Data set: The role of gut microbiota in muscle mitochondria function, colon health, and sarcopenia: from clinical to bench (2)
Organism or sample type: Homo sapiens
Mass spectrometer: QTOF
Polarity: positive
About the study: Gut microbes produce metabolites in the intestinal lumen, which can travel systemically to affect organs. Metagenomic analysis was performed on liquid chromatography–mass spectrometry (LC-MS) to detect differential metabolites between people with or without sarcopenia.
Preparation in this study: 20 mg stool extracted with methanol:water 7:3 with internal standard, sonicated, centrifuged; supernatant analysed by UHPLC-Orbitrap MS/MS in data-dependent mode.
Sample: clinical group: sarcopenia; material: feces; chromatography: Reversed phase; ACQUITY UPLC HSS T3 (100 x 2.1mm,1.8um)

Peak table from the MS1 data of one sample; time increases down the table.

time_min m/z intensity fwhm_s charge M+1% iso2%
6.64 591.3 2.5e2 3 - - -
6.65 353.2 9.8e2 16 - - -
6.65 95.1 7.5e2 10 - - -
6.65 295.2 1.2e3 13 - - -
6.65 293.2 8.8e2 3 - - -
6.65 279.1 3.8e2 4 - - -
6.66 307.2 5.4e2 48 - - -
6.66 283.2 3.6e2 41 - - -
6.67 223.2 5.2e2 78 - - -
6.67 313.2 4.3e2 13 - - -
6.69 158.1 7.0e2 3 - - -
6.69 267.2 3.2e2 21 - - -
6.70 360.2 3.4e2 16 - - -
6.70 293.2 9.7e2 3 - - -
6.71 311.2 6.4e2 36 - - -
6.72 367.2 3.6e2 12 - - -
6.74 256.3 4.8e2 5 - - -
6.74 321.2 4.7e2 4 - - -
6.74 159.0 4.1e2 13 - - -
6.75 253.2 4.6e2 10 - - -
6.77 107.1 3.2e2 27 - - -
6.78 333.2 1.3e3 37 - - -
6.78 472.3 7.1e2 3 - - -
6.79 492.3 6.7e2 2 - - -
6.79 241.2 4.3e2 17 - - -
6.80 293.2 9.5e2 4 - - -
6.80 316.3 7.4e2 4 - - -
6.80 255.2 3.7e2 10 - - -
6.80 535.3 4.1e2 27 - - -
6.81 364.3 4.6e2 34 - - -
6.83 319.3 3.4e2 5 - - -
6.84 349.2 5.1e2 30 - - -
6.84 275.3 5.0e2 2 - - -
6.84 529.9 5.0e2 82 - - -
6.86 335.2 9.7e2 42 - - -
6.86 97.1 4.6e2 4 - - -
6.86 159.0 3.6e2 4 - - -
6.88 109.1 5.2e2 3 - - -
6.89 207.2 2.6e2 9 - - -
6.90 277.2 4.7e2 17 - - -
6.90 81.0 3.1e2 16 - - -
6.91 359.2 1.2e3 4 - - -
6.91 328.2 9.3e2 44 - - -
6.92 351.2 1.1e3 41 - - -
6.92 253.2 5.3e2 9 - - -
6.92 316.3 4.9e2 2 - - -
6.93 108.0 4.8e2 126 - - -
6.93 229.1 3.3e2 7 - - -
6.93 286.2 2.7e2 6 - - -
6.94 293.2 1.2e3 19 - - -
6.94 655.3 6.2e2 3 - - -
6.94 369.2 6.2e2 32 - - -
6.94 414.3 4.0e2 4 - - -
6.94 237.2 3.3e2 6 - - -
6.95 159.0 4.2e2 23 - - -
6.96 291.2 5.7e2 26 - - -
6.96 255.2 4.3e2 14 - - -
6.96 323.2 4.1e2 9 - - -
6.97 347.2 4.1e2 50 - - -
6.98 346.3 9.4e2 41 - - -
6.98 148.1 4.0e2 2 - - -
6.99 295.2 1.1e3 7 - - -
6.99 253.2 6.8e2 10 - - -
6.99 158.0 3.7e2 15 - - -
6.99 279.2 3.6e2 7 - - -
6.99 413.3 8.9e2 3 - - -
6.99 391.3 6.4e2 3 - - -
6.99 367.2 3.3e2 9 - - -
6.99 360.2 2.8e2 8 - - -
7.00 473.3 5.0e2 2 - - -
7.02 337.2 4.7e2 3 - - -
7.03 321.2 3.4e2 7 - - -
7.03 241.1 2.7e2 5 - - -
7.04 81.1 4.6e2 13 - - -
7.04 318.3 4.5e2 3 - - -
7.05 347.2 2.7e2 2 - - -
7.07 286.2 3.2e2 8 - - -
7.08 615.3 5.9e2 5 - - -
7.09 470.3 2.8e2 3 - - -
7.09 298.3 3.3e2 2 - - -
7.10 189.1 9.0e2 3 - - -
7.10 611.3 3.6e2 6 - - -
7.12 633.3 3.2e2 4 - - -
7.13 305.2 9.9e2 3 - - -
7.13 94.0 4.8e2 310 - - -
7.14 583.3 8.8e2 4 - - -
7.14 635.3 1.1e3 4 1 31 -
7.18 108.0 3.4e2 2 - - -
7.19 195.1 2.8e2 2 - - -
7.22 429.2 9.9e2 3 - - -
7.23 355.3 4.7e2 3 - - -
7.23 318.3 3.2e2 4 - - -
7.24 255.2 3.1e2 7 - - -
7.24 417.3 4.2e2 3 - - -
7.24 353.2 3.1e2 5 - - -
7.25 130.2 4.3e2 34 - - -
7.25 488.3 4.3e2 4 - - -
7.27 369.2 6.0e2 19 - - -
7.29 108.0 4.5e2 23 - - -
7.29 258.3 9.0e2 4 - - -
7.29 309.2 6.5e2 25 - - -
7.29 306.2 4.4e2 3 - - -
7.29 307.2 4.0e2 8 - - -
7.29 364.3 3.6e2 8 - - -
7.29 286.2 3.5e2 14 - - -
7.29 89.1 3.3e2 14 - - -
7.29 323.2 3.1e2 17 - - -
7.29 95.1 2.7e2 5 - - -
7.32 390.4 1.3e3 4 - - -
7.32 369.3 5.3e2 4 - - -
7.33 105.0 8.4e2 23 - - -
7.33 275.2 3.1e2 6 - - -
7.34 288.3 8.4e2 5 - - -
7.35 453.2 1.1e3 2 - - -
7.35 119.1 8.0e2 3 - - -
7.35 149.1 4.0e2 3 - - -
7.35 159.0 3.9e2 4 - - -
7.35 281.2 3.4e2 2 - - -
7.36 339.0 6.8e2 22 - - -
7.36 305.2 5.8e2 3 - - -
7.36 535.3 4.3e2 20 - - -
7.36 460.3 3.9e2 2 - - -
7.36 187.1 2.5e2 4 - - -
7.37 335.2 8.6e2 24 - - -
7.37 347.3 4.9e2 3 - - -
7.39 158.0 5.0e2 22 - - -
7.39 349.2 4.4e2 23 - - -
7.40 263.0 6.9e2 23 - - -
7.41 353.2 3.9e2 11 - - -
7.42 327.0 3.5e2 4 - - -
7.43 329.0 3.6e2 4 - - -
7.43 718.3 1.1e3 3 1 41 -
7.44 295.2 1.0e3 24 - - -
7.44 364.3 4.2e2 12 - - -
7.44 720.3 4.1e2 2 - - -
7.44 263.2 2.6e2 3 - - -
7.45 237.2 2.9e2 6 - - -
7.46 807.6 5.2e2 2 - - -
7.46 475.3 4.9e2 4 - - -
7.46 457.3 2.8e2 2 - - -
7.46 593.3 2.7e2 2 - - -
7.47 81.0 3.6e2 16 - - -
7.47 626.3 3.0e2 2 - - -
7.48 291.2 1.0e3 22 - - -
7.48 417.3 4.3e2 6 - - -
7.48 286.2 4.0e2 8 - - -
7.49 251.2 5.8e2 21 - - -
7.49 100.0 2.8e2 6 - - -
7.52 297.2 4.9e2 16 - - -
7.52 279.2 3.5e2 5 - - -
7.52 241.0 3.1e2 9 - - -
7.53 269.2 1.1e3 16 - - -
7.53 594.3 4.0e2 2 - - -
7.53 281.2 6.3e2 15 - - -
7.53 321.2 4.1e2 5 - - -
7.53 593.3 3.7e2 2 - - -
7.55 517.3 5.4e2 10 - - -
7.57 407.3 3.7e2 2 - - -
7.57 159.0 3.4e2 5 - - -
7.58 421.3 9.2e2 3 - - -
7.58 768.5 5.9e2 2 - - -
7.58 371.3 4.3e2 3 - - -
7.58 474.2 5.4e2 2 - - -
7.58 437.2 3.6e2 2 - - -
7.59 455.3 8.0e2 3 - - -
7.60 529.9 5.1e2 27 - - -
7.61 718.3 5.4e2 2 - - -
7.63 514.2 5.6e2 4 - - -
7.64 426.3 5.8e2 3 - - -
7.64 816.5 5.0e2 2 - - -
7.64 925.4 4.1e2 2 1 76 -
7.64 919.4 2.9e2 2 - - -
7.64 855.5 2.5e2 2 - - -
7.65 605.4 1.2e3 3 1 31 -
7.65 605.9 1.1e3 2 - - -
7.65 825.5 3.6e2 3 - - -
7.66 837.5 4.4e2 2 - - -
7.68 861.5 9.6e2 4 1 47 -
7.68 904.5 5.9e2 4 - - -
7.71 163.1 4.4e2 4 - - -
7.71 159.0 4.3e2 6 - - -
7.72 714.5 6.4e2 3 - - -
7.72 328.2 4.4e2 5 - - -
7.73 91.1 1.3e3 3 - - -
7.73 107.1 7.7e2 3 - - -
7.73 446.3 7.6e2 3 - - -
7.73 295.1 6.9e2 3 - - -
7.73 397.2 6.4e2 2 - - -
7.73 143.0 6.1e2 5 - - -
7.73 263.0 4.9e2 5 - - -
7.73 108.0 3.7e2 3 - - -
7.73 279.2 3.5e2 3 - - -
7.73 314.3 2.8e2 3 - - -
7.73 80.9 2.8e2 2 - - -
7.74 473.3 9.0e2 4 1 32 -
7.74 339.0 4.8e2 4 - - -
7.74 751.4 3.4e2 2 - - -
7.75 251.2 4.9e2 4 - - -
7.76 718.3 5.6e2 3 - - -
7.76 319.2 3.5e2 4 - - -
7.76 311.2 3.0e2 5 - - -
7.78 859.6 1.1e3 2 - - -
7.78 497.2 4.1e2 3 - - -
7.78 325.3 4.4e2 2 - - -
7.79 466.4 8.9e2 5 - - -
7.79 857.5 6.6e2 3 - - -
7.79 512.2 6.5e2 3 - - -
7.79 815.5 6.2e2 3 - - -
7.79 878.5 4.3e2 2 - - -
7.79 900.5 4.0e2 2 - - -
7.80 487.2 3.2e2 3 - - -
7.82 449.3 5.4e2 2 - - -
7.82 471.3 4.0e2 2 - - -
7.82 431.3 3.3e2 2 - - -
7.83 477.3 3.7e2 2 - - -
7.83 440.3 3.0e2 2 - - -
7.84 353.2 4.0e2 7 - - -
7.85 269.2 8.3e2 9 - - -
7.85 291.2 8.3e2 17 - - -
7.85 346.3 3.1e2 9 - - -
7.86 335.2 1.1e3 17 - - -
7.86 309.2 5.5e2 26 - - -
7.86 307.2 3.1e2 4 - - -
7.87 293.2 6.4e2 27 - - -
7.87 369.2 2.8e2 5 - - -
7.88 281.2 1.2e3 16 - - -
7.88 333.2 8.9e2 26 - - -
7.88 351.2 7.1e2 27 - - -
7.88 373.3 5.0e2 2 - - -
7.88 339.0 5.8e2 19 - - -
7.88 718.3 3.5e2 4 - - -
7.89 459.3 8.6e2 4 - - -
7.89 346.3 5.1e2 33 - - -
7.89 328.2 4.9e2 26 - - -
7.90 457.3 7.4e2 4 - - -
7.90 435.3 4.5e2 2 - - -
7.90 304.3 3.7e2 3 - - -
7.90 282.3 3.1e2 6 - - -
7.92 517.3 6.1e2 15 1 50 -
7.93 251.2 6.7e2 23 - - -
7.93 159.0 4.0e2 12 - - -
7.93 241.0 4.0e2 16 - - -
7.93 81.0 3.5e2 26 - - -
7.94 517.4 9.1e2 6 1 33 -
7.95 205.1 1.0e3 27 - - -
7.95 453.2 8.8e2 3 - - -
7.95 321.2 7.6e2 26 - - -
7.96 119.1 1.1e3 3 - - -
7.96 599.4 5.0e2 6 - - -
7.97 263.0 7.5e2 26 - - -
7.97 311.2 4.8e2 27 - - -
7.98 600.4 3.3e2 5 - - -
7.98 299.3 3.1e2 3 - - -
7.98 89.1 2.9e2 8 - - -
7.98 130.2 4.2e2 43 - - -
7.99 462.3 8.6e2 5 - - -
7.99 595.3 4.4e2 2 - - -
8.00 157.0 7.5e2 30 - - -
8.00 295.2 7.2e2 17 - - -
8.00 511.3 3.3e2 9 - - -
8.02 143.0 6.6e2 27 - - -
8.02 332.3 4.2e2 21 - - -
8.05 187.1 2.4e2 5 - - -
8.07 159.0 3.5e2 11 - - -
8.07 163.1 6.0e2 27 - - -
8.08 158.0 5.0e2 35 - - -
8.09 101.9 1.1e3 27 - - -
8.09 453.2 7.2e2 3 - - -
8.09 108.0 5.9e2 27 - - -
8.09 229.1 2.9e2 13 - - -
8.10 457.3 1.3e3 4 1 28 -
8.10 432.2 1.3e3 4 - - -
8.10 105.0 1.0e3 26 - - -
8.10 119.1 5.9e2 4 - - -
8.12 349.2 1.1e3 3 - - -
8.12 124.0 8.4e2 28 - - -
8.12 277.2 8.5e2 3 - - -
8.12 409.3 3.4e2 2 - - -
8.13 281.2 1.2e3 11 - - -
8.13 511.3 3.3e2 3 - - -
8.13 298.2 3.2e2 6 - - -
8.14 295.2 5.4e2 10 - - -
8.15 517.4 4.4e2 4 - - -
8.15 315.2 3.5e2 3 - - -
8.16 441.3 1.1e3 3 - - -
8.16 595.3 5.4e2 3 - - -
8.16 531.3 3.5e2 4 - - -
8.16 299.3 3.2e2 3 - - -
8.16 484.2 3.0e2 2 - - -
8.16 541.2 2.9e2 2 - - -
8.19 229.1 2.8e2 5 - - -
8.20 159.0 3.7e2 5 - - -
8.20 241.0 3.2e2 4 - - -
8.21 209.2 2.5e2 2 - - -
8.22 529.9 4.9e2 35 - - -
8.22 243.1 3.9e2 2 - - -
8.25 297.2 1.3e3 26 - - -
8.26 279.2 8.2e2 27 - - -
8.26 718.3 7.2e2 4 - - -
8.26 418.4 6.3e2 4 - - -
8.27 867.5 1.2e3 4 1 39 -
8.27 473.2 9.5e2 4 - - -
8.28 930.5 6.8e2 3 - - -
8.30 945.5 3.4e2 2 - - -
8.31 929.5 9.9e2 4 - - -
8.31 490.2 4.3e2 2 - - -
8.32 489.2 4.1e2 3 - - -
8.33 374.4 1.1e3 8 - - -
8.33 890.5 5.2e2 2 - - -
8.34 355.3 1.2e3 4 - - -
8.35 339.3 1.2e3 3 - - -
8.36 897.7 1.2e3 2 1 88 -
8.36 828.6 9.5e2 3 1 72 -
8.36 455.3 2.9e2 2 - - -
8.37 520.3 2.9e2 2 - - -
8.37 503.4 5.4e2 13 - - -
8.37 595.3 4.1e2 10 - - -
8.37 459.3 3.8e2 2 - - -
8.40 441.3 7.2e2 12 - - -
8.40 459.3 5.1e2 17 - - -
8.40 473.3 4.4e2 8 - - -
8.40 415.3 3.9e2 4 - - -
8.40 309.2 3.7e2 6 - - -
8.40 427.4 3.1e2 4 - - -
8.41 281.2 9.7e2 35 - - -
8.41 314.3 9.2e2 33 - - -
8.41 718.3 7.5e2 4 - - -
8.42 332.3 4.7e2 46 - - -
8.42 328.2 3.4e2 4 - - -
8.43 351.2 5.0e2 60 - - -
8.43 311.2 4.8e2 27 - - -
8.43 289.1 3.7e2 2 - - -
8.43 482.4 2.9e2 5 - - -
8.44 335.2 6.2e2 20 - - -
8.44 293.2 4.0e2 30 - - -
8.44 229.1 3.5e2 4 - - -
8.44 159.0 3.2e2 9 - - -
8.45 517.3 7.2e2 14 - - -
8.45 346.3 3.4e2 5 - - -
8.45 89.1 3.3e2 3 - - -
8.46 263.0 6.4e2 46 - - -
8.47 291.2 3.7e2 30 - - -
8.47 101.9 1.0e3 39 - - -
8.47 124.0 7.5e2 54 - - -
8.48 515.3 7.4e2 16 - - -
8.49 475.3 4.2e2 21 - - -
8.50 392.3 7.4e2 3 - - -
8.50 454.3 7.0e2 4 - - -
8.50 457.3 4.0e2 23 - - -
8.51 328.2 3.8e2 18 - - -
8.51 466.4 3.2e2 2 - - -
8.52 437.2 1.1e3 3 - - -
8.52 257.0 1.2e3 17 - - -
8.52 415.2 1.0e3 4 - - -
8.52 157.0 6.7e2 37 - - -
8.53 346.3 2.6e2 4 - - -
8.54 298.2 3.8e2 40 - - -
8.56 158.0 6.3e2 54 - - -
8.60 333.2 6.1e2 56 - - -
8.61 143.0 5.7e2 53 - - -
8.61 83.0 2.4e2 4 - - -
8.62 320.2 4.1e2 18 - - -
8.63 570.5 2.7e2 5 - - -
8.64 245.2 1.1e3 4 - - -
8.64 445.3 3.5e2 2 - - -
8.68 399.4 5.5e2 2 - - -
8.68 595.3 4.0e2 3 - - -
8.69 498.3 3.6e2 3 - - -
8.69 89.1 2.8e2 7 - - -
8.71 335.2 3.5e2 4 - - -
8.71 526.4 2.9e2 7 - - -
8.72 502.4 4.7e2 18 - - -
8.74 335.2 4.9e2 7 - - -
8.75 601.4 5.9e2 39 - - -
8.76 459.3 4.5e2 6 - - -
8.76 443.4 1.0e3 20 - - -
8.76 400.3 4.1e2 6 - - -
8.76 207.2 3.7e2 4 - - -
8.77 518.3 6.0e2 4 - - -
8.78 425.3 8.1e2 20 - - -
8.79 599.4 4.5e2 9 - - -
8.79 444.4 3.6e2 12 - - -
8.82 186.1 2.6e2 7 - - -
8.83 228.1 6.1e2 80 - - -
8.84 600.4 1.3e3 41 - - -
8.84 371.3 1.1e3 3 1 32 -
8.84 89.1 2.9e2 5 - - -
8.85 335.2 4.6e2 5 - - -
8.86 337.2 1.1e3 40 - - -
8.86 253.2 3.2e2 2 - - -
8.87 415.3 1.1e3 3 1 27 -
8.88 311.2 2.7e2 6 - - -
8.89 461.4 3.1e2 7 - - -
8.90 328.2 2.4e2 6 - - -
8.91 165.1 3.0e2 3 - - -
8.91 318.2 3.1e2 2 - - -
8.91 159.0 2.4e2 4 - - -
8.92 321.2 6.5e2 53 - - -
8.93 181.1 3.6e2 7 - - -
8.94 529.9 5.7e2 81 - - -
